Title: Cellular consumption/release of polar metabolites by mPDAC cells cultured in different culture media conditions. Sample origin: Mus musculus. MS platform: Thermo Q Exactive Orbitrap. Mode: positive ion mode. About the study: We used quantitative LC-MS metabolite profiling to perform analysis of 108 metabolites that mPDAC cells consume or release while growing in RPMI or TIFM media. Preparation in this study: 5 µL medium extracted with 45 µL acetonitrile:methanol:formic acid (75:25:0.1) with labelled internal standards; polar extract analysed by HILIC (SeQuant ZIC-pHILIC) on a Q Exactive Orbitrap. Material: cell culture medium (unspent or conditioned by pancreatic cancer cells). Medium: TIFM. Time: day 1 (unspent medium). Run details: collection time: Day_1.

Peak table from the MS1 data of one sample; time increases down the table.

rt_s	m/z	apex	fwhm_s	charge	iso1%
424	147.077	1.2e5	23	-	-
424	500.891	7.5e4	7	-	-
424	130.062	7.5e4	53	-	-
424	116.011	7.4e4	5	-	-
424	225.124	7.1e4	55	-	-
424	526.433	5.9e4	34	-	-
424	205.120	5.6e4	26	-	-
424	165.625	4.9e4	18	-	-
424	234.186	4.8e4	31	-	-
426	113.108	1.1e5	12	-	-
426	204.114	9.7e4	7	-	-
426	159.572	7.3e4	12	-	-
426	156.139	5.9e4	54	-	-
426	616.177	5.8e4	7	-	-
426	85.029	4.6e4	12	-	-
427	174.088	7.4e4	40	-	-
427	256.176	5.4e4	22	-	-
427	452.396	4.3e4	18	-	-
428	138.067	7.2e4	13	-	-
428	179.031	5.7e4	14	-	-
428	83.171	4.6e4	5	-	-
428	192.160	4.5e4	11	-	-
428	344.229	4.5e4	23	-	-
429	134.064	9.7e4	19	-	-
429	189.149	6.3e4	55	-	-
429	246.171	6.0e4	26	-	-
430	176.094	5.0e5	22	-	-
430	205.085	4.6e5	16	-	-
430	118.083	2.4e5	20	-	-
430	244.083	1.9e5	13	-	-
430	159.515	1.1e5	11	-	-
430	152.094	9.3e4	19	-	-
430	680.480	6.9e4	52	-	-
430	187.108	6.9e4	53	-	-
430	163.108	6.8e4	56	-	-
430	114.092	5.7e4	16	-	-
430	188.450	4.7e4	6	-	-
430	156.102	4.5e4	11	-	-
430	227.066	4.2e4	8	-	-
432	244.105	1.9e5	14	-	-
432	194.103	8.6e4	18	-	-
432	91.113	6.8e4	13	-	-
432	253.124	5.7e4	6	-	-
432	164.137	5.4e4	25	-	-
432	131.017	4.9e4	12	-	-
433	348.067	3.4e5	16	1	15
433	161.066	1.2e5	34	-	-
433	212.105	1.1e5	8	-	-
433	581.429	9.8e4	17	-	-
433	257.170	9.5e4	56	-	-
433	213.160	7.8e4	18	-	-
433	212.150	6.8e4	23	-	-
433	230.125	6.4e4	14	-	-
433	103.956	6.2e4	14	-	-
433	456.971	4.4e4	8	-	-
434	245.091	3.2e5	13	-	-
434	102.128	1.6e5	19	-	-
434	455.182	1.2e5	14	-	-
434	285.120	9.0e4	13	-	-
434	174.097	8.7e4	24	-	-
434	280.140	7.7e4	8	-	-
434	204.087	6.1e4	17	-	-
434	288.058	6.0e4	7	-	-
434	117.085	5.5e4	8	-	-
434	208.134	5.4e4	12	-	-
434	211.170	5.1e4	11	-	-
434	282.049	4.7e4	7	-	-
434	267.110	4.3e4	8	-	-
434	177.124	4.1e4	22	-	-
434	605.249	3.8e4	11	-	-
435	267.079	1.2e5	12	-	-
435	347.071	9.9e4	16	-	-
435	222.098	7.2e4	13	-	-
435	113.048	6.0e4	8	-	-
435	772.079	5.6e4	8	-	-
435	578.869	4.7e4	24	-	-
435	753.777	4.4e4	17	-	-
435	193.059	4.4e4	11	-	-
435	212.113	4.3e4	13	-	-
436	426.045	1.0e5	14	-	-
436	244.055	8.6e4	10	-	-
436	244.111	8.6e4	6	-	-
436	334.191	8.6e4	20	-	-
436	244.129	6.8e4	13	-	-
436	238.200	6.6e4	11	-	-
436	391.962	6.2e4	25	-	-
436	201.013	6.2e4	8	-	-
436	153.078	5.9e4	11	-	-
436	388.343	5.7e4	32	-	-
436	518.903	5.6e4	26	-	-
436	213.143	5.6e4	25	-	-
436	272.151	3.9e4	5	-	-
438	229.123	2.1e5	11	-	-
438	264.167	1.7e5	14	-	-
438	198.076	8.0e4	16	-	-
438	174.113	5.6e4	47	-	-
438	108.069	5.2e4	17	-	-
438	300.203	4.6e4	24	-	-
438	227.201	4.1e4	14	-	-
439	191.093	1.0e5	12	-	-
